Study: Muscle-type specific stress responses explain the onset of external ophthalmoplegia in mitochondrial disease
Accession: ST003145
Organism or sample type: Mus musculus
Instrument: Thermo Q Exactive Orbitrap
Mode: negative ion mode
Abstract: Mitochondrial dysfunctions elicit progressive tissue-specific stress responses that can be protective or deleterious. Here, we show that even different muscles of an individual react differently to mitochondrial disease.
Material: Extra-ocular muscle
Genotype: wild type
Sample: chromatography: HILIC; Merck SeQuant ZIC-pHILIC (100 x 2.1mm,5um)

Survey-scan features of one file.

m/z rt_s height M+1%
61.044 294 3.2e5 -
426.286 295 2.9e5 -
61.006 297 4.7e6 -
60.988 297 1.3e6 -
102.056 297 2.6e5 -
60.988 299 1.5e6 -
88.041 299 4.0e5 -
285.271 299 2.8e5 -
111.020 300 3.0e6 -
60.930 300 2.7e5 -
199.170 300 2.3e5 -
213.078 301 1.9e5 -
61.006 302 4.3e6 -
60.981 302 3.7e6 -
171.139 302 2.3e5 -
103.999 302 1.2e5 -
130.051 304 3.0e5 -
61.005 305 4.6e6 -
189.004 306 3.3e5 -
159.066 306 2.9e5 -
134.047 307 3.9e6 -
117.020 307 3.7e5 -
130.023 307 1.2e5 -
60.981 311 5.1e6 -
61.006 312 5.0e6 -
60.998 312 8.5e5 -
223.119 312 5.2e5 -
99.009 314 1.1e5 -
116.072 315 2.3e5 -
102.056 318 1.6e5 -
62.997 319 5.1e6 -
169.098 319 1.5e5 -
166.018 320 2.0e6 -
61.006 321 4.7e6 -
60.981 321 2.1e6 -
215.129 321 7.4e5 -
60.999 321 7.0e5 -
329.085 321 2.9e5 -
60.998 322 1.6e6 -
163.061 322 4.0e5 -
